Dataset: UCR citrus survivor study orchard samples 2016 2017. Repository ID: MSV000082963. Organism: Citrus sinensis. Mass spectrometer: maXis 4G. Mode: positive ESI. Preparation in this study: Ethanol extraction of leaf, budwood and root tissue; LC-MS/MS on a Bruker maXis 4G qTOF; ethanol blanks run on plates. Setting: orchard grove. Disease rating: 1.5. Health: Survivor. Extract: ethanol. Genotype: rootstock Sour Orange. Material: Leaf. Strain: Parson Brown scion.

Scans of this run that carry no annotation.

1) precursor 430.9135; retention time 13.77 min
[78.037 13 | 90.975 14 | 113.137 9 | 158.963 83 | 184.885 13 | 190.898 9 | 198.934 9 | 205.111 17 | 226.951 100 | 238.898 13 | 249.074 8 | 264.207 12 | 294.942 25 | 305.995 8 | 372.012 14 | 379.069 8 | 382.195 10 | 386.809 8 | 388.835 8 | 402.200 12 | 428.236 8 | 429.284 25]

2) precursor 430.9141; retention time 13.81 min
[80.949 7 | 90.976 27 | 92.968 6 | 96.922 11 | 107.968 6 | 158.966 14 | 182.895 6 | 184.886 21 | 190.905 6 | 218.917 6 | 226.953 100 | 294.923 11 | 299.975 6 | 304.980 6 | 310.878 6 | 362.914 9 | 388.826 7 | 408.781 6 | 414.965 6 | 428.228 11 | 429.272 6 | 429.305 6]

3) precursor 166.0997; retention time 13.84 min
[82.944 16 | 83.067 29 | 109.078 26 | 124.082 39 | 125.025 13 | 125.079 17 | 125.156 9 | 148.088 100 | 149.070 16 | 149.109 40]

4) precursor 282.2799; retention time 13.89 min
[80.939 7 | 81.068 7 | 83.088 10 | 90.979 10 | 125.118 6 | 133.977 9 | 134.070 5 | 147.001 5 | 183.103 6 | 184.075 11 | 198.188 9 | 210.850 5 | 215.154 6 | 216.929 25 | 221.224 5 | 240.266 31 | 241.267 6 | 261.889 12 | 282.278 100]

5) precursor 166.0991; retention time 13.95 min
[107.058 5 | 121.073 6 | 124.086 41 | 125.018 8 | 125.082 8 | 126.090 13 | 150.051 7 | 150.090 9 | 151.035 8 | 166.098 100]

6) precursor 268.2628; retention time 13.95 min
[97.102 15 | 111.955 8 | 165.939 7 | 180.918 6 | 195.176 7 | 200.965 6 | 201.970 6 | 209.222 10 | 218.020 6 | 226.254 24 | 268.266 100]

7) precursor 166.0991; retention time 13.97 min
[80.953 9 | 83.058 7 | 121.075 7 | 123.087 6 | 123.879 5 | 124.085 22 | 125.080 27 | 126.091 9 | 163.123 5 | 166.096 100]

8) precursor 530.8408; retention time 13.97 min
[90.977 29 | 106.944 7 | 107.968 10 | 158.963 42 | 164.115 7 | 184.889 11 | 190.905 16 | 226.952 100 | 227.954 7 | 243.946 7 | 251.805 7 | 257.981 7 | 294.948 6 | 308.887 8 | 314.992 10 | 360.851 9 | 362.932 28 | 395.826 9 | 414.882 6 | 418.993 6 | 445.888 6 | 488.769 8]

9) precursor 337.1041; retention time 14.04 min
[80.951 8 | 109.066 5 | 114.088 6 | 133.098 4 | 140.971 6 | 167.923 7 | 190.901 6 | 209.221 6 | 223.955 4 | 226.957 10 | 296.328 5 | 296.923 4 | 335.074 4 | 335.186 7 | 335.243 8 | 337.105 100]

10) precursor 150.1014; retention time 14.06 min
[80.945 25 | 82.945 17 | 97.076 8 | 108.061 9 | 109.074 11 | 123.086 11 | 124.095 7 | 133.075 8 | 150.100 100]

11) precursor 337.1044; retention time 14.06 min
[80.949 11 | 160.006 7 | 175.086 6 | 184.894 7 | 190.893 7 | 201.014 9 | 203.993 9 | 218.935 5 | 223.099 10 | 246.864 5 | 251.130 6 | 266.028 3 | 268.953 4 | 269.132 10 | 296.275 7 | 335.191 3 | 335.222 10 | 335.303 7 | 337.102 100]

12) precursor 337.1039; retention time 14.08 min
[158.966 7 | 166.174 11 | 185.934 8 | 188.118 6 | 203.060 10 | 270.858 7 | 270.956 8 | 277.143 6 | 279.094 8 | 296.327 9 | 298.990 9 | 335.168 9 | 337.103 100]

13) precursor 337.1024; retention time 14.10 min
[80.948 17 | 132.984 11 | 153.935 8 | 170.964 8 | 175.130 8 | 204.036 10 | 216.915 6 | 240.116 9 | 248.001 7 | 255.125 6 | 256.244 9 | 266.980 6 | 273.109 9 | 293.160 15 | 294.927 5 | 297.063 8 | 335.142 6 | 335.278 10 | 337.100 100]

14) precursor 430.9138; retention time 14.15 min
[90.976 28 | 134.026 5 | 158.963 38 | 184.887 18 | 208.082 8 | 216.926 5 | 218.103 7 | 226.895 6 | 226.949 100 | 227.953 8 | 242.929 5 | 243.062 6 | 250.019 7 | 262.961 8 | 296.862 6 | 296.938 7 | 300.879 7 | 358.123 7 | 362.919 9 | 428.143 7 | 428.223 9 | 429.234 5]

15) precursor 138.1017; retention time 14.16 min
[74.946 8 | 95.060 11 | 98.072 6 | 116.098 7 | 116.974 11 | 121.087 3 | 138.099 100]

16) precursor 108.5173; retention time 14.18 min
[98.015 100]

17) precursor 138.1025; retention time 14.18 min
[96.935 5 | 120.112 7 | 124.058 6 | 138.105 100]

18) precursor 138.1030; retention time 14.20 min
[96.045 9 | 96.056 7 | 96.922 7 | 109.081 8 | 123.078 9 | 138.101 100]

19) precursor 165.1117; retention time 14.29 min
[83.060 27 | 84.063 13 | 96.922 7 | 97.075 9 | 119.974 7 | 123.094 8 | 124.084 47 | 125.079 22 | 137.079 10 | 138.089 8 | 145.951 7 | 148.090 17 | 165.111 100]

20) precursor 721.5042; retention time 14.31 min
[158.964 5 | 189.120 3 | 226.952 9 | 240.088 2 | 263.236 3 | 320.818 3 | 384.823 3 | 420.893 4 | 495.258 3 | 514.872 3 | 576.495 4 | 606.921 3 | 607.374 5 | 612.714 3 | 625.412 3 | 663.444 6 | 685.348 4 | 685.438 100 | 686.435 11 | 703.440 6 | 719.451 3 | 721.507 51]

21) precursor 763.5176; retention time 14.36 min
[81.024 2 | 98.075 3 | 101.070 100 | 102.075 4 | 218.925 4 | 226.953 18 | 233.165 2 | 250.879 2 | 253.019 2 | 280.906 3 | 374.050 3 | 448.187 3 | 458.768 3 | 462.870 2 | 488.874 5 | 520.613 2 | 531.874 2 | 702.651 3 | 706.502 4 | 730.193 3 | 752.913 3 | 763.510 11]

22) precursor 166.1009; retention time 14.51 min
[107.849 24 | 108.053 20 | 108.111 15 | 120.961 15 | 124.087 100 | 125.083 45 | 125.109 47 | 147.089 43 | 148.085 53 | 149.079 31]

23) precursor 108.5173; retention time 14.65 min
[87.005 30 | 87.079 9 | 96.009 36 | 97.009 9 | 97.947 6 | 98.013 100 | 99.011 9 | 99.949 4 | 100.009 6 | 105.013 7 | 106.016 23 | 107.016 39]

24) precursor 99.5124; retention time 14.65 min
[74.937 2 | 79.002 4 | 87.004 4 | 88.005 28 | 89.004 5 | 90.948 2 | 93.003 1 | 97.009 100 | 97.043 1 | 98.007 19]

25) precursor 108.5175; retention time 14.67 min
[75.941 6 | 87.004 75 | 88.951 5 | 93.870 12 | 96.010 52 | 98.013 100 | 99.858 4 | 100.023 11 | 101.013 7 | 102.993 5 | 104.032 8 | 105.016 5 | 106.012 13]

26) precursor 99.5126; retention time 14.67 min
[74.938 4 | 78.064 3 | 87.005 15 | 87.985 2 | 88.004 18 | 88.024 10 | 89.003 11 | 92.948 3 | 96.010 12 | 96.926 3 | 97.010 100 | 98.009 17]

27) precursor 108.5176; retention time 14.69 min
[77.001 4 | 77.999 16 | 78.999 4 | 85.005 5 | 86.007 5 | 86.028 6 | 87.005 100 | 88.022 8 | 89.907 3 | 95.012 5 | 95.031 4 | 96.010 100 | 97.009 5 | 98.015 42 | 99.011 5 | 101.086 5 | 105.016 7 | 106.017 5]

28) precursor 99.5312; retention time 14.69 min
[74.939 6 | 79.021 7 | 87.003 30 | 88.005 66 | 88.024 28 | 90.946 4 | 96.009 37 | 97.010 100 | 97.028 17 | 98.007 10]

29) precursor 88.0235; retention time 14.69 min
[85.006 46 | 86.006 100 | 86.505 83]

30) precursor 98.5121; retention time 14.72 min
[78.000 13 | 86.006 3 | 87.005 81 | 87.093 4 | 88.006 18 | 88.092 5 | 89.004 5 | 90.946 4 | 95.011 4 | 95.033 5 | 96.009 100 | 97.010 43]

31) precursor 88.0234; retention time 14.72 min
[77.996 19 | 86.007 100]

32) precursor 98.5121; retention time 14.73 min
[82.998 2 | 86.007 3 | 86.069 2 | 87.004 81 | 87.026 2 | 88.006 4 | 89.007 4 | 89.105 2 | 90.946 12 | 95.012 4 | 96.009 100 | 97.011 9]

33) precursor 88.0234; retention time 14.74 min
[78.004 13 | 85.009 11 | 86.007 100]

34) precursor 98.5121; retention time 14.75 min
[77.997 3 | 83.987 1 | 86.005 6 | 87.004 93 | 87.053 1 | 88.004 3 | 88.022 4 | 88.952 1 | 90.944 2 | 95.012 2 | 95.968 2 | 96.009 100 | 97.007 6]

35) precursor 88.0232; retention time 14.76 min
[77.004 18 | 77.999 55 | 85.007 12 | 85.907 14 | 86.007 100 | 88.024 14]

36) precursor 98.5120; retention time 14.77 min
[77.003 1 | 78.000 6 | 85.987 1 | 86.005 2 | 87.004 94 | 90.948 6 | 94.993 1 | 95.013 3 | 95.951 1 | 96.009 100 | 97.010 2]

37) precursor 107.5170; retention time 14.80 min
[77.001 8 | 86.007 100 | 87.005 15 | 95.013 58 | 96.000 10 | 97.003 16 | 97.907 7 | 97.951 5 | 98.014 6 | 104.037 15]

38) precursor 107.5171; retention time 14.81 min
[77.002 7 | 77.998 8 | 84.960 7 | 86.008 100 | 87.003 28 | 90.946 10 | 95.012 63 | 96.013 18 | 97.006 6 | 98.011 12 | 104.019 15 | 104.039 9]

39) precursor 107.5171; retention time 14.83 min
[78.995 20 | 84.015 12 | 86.007 94 | 87.009 18 | 95.012 100 | 97.950 9 | 98.012 25 | 104.020 9 | 105.016 11]

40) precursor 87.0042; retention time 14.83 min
[86.007 100 | 87.001 16]

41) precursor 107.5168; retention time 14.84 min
[86.006 100 | 87.005 23 | 88.005 6 | 88.929 8 | 95.012 78 | 96.007 14 | 97.010 5 | 97.988 7 | 99.013 4 | 104.014 5]

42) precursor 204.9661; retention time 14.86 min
[128.951 21 | 132.034 16 | 145.930 18 | 159.966 17 | 160.064 18 | 161.088 12 | 163.932 16 | 169.976 13 | 170.041 17 | 172.025 12 | 177.936 13 | 178.057 16 | 181.951 31 | 184.104 12 | 185.062 16 | 186.954 33 | 189.938 16 | 192.038 100 | 193.038 14 | 194.952 16 | 194.990 14 | 204.964 67]

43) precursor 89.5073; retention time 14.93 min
[78.000 6 | 82.996 1 | 86.006 3 | 87.005 100 | 88.005 2]

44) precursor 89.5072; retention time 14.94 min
[78.000 2 | 87.004 100 | 87.112 2]

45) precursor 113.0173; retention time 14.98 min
[74.941 4 | 87.005 9 | 88.006 43 | 88.953 5 | 89.001 15 | 90.948 100 | 91.942 6 | 96.009 6 | 96.933 9 | 97.010 100 | 98.008 55 | 99.011 6 | 100.005 8 | 100.943 15 | 101.009 8 | 101.944 5 | 103.943 4 | 106.015 55 | 107.014 25 | 108.958 30 | 109.933 9 | 109.959 6]

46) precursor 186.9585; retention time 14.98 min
[105.935 27 | 107.953 12 | 117.937 15 | 117.982 31 | 118.936 13 | 119.950 35 | 119.979 13 | 128.947 28 | 135.944 53 | 136.954 16 | 143.936 26 | 143.958 12 | 145.930 28 | 146.961 41 | 147.962 18 | 153.957 16 | 154.962 19 | 161.942 13 | 163.939 76 | 173.984 12 | 179.954 15 | 181.952 100]

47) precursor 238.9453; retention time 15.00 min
[131.050 6 | 131.972 5 | 168.927 8 | 169.930 23 | 174.899 7 | 179.929 7 | 185.928 12 | 186.938 11 | 192.904 6 | 195.907 9 | 201.924 13 | 203.939 26 | 204.940 5 | 207.911 6 | 213.924 100 | 214.916 6 | 215.919 22 | 226.893 7 | 226.941 7 | 231.932 53 | 236.939 7 | 237.066 6]

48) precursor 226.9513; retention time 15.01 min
[91.053 12 | 114.971 16 | 118.904 10 | 118.942 10 | 127.979 12 | 128.949 10 | 129.068 11 | 131.051 12 | 132.903 10 | 136.952 17 | 157.069 10 | 159.969 25 | 161.942 11 | 163.939 76 | 181.950 100 | 182.948 18 | 184.967 21 | 186.955 24 | 202.973 12 | 204.939 12 | 204.966 41 | 226.955 10]
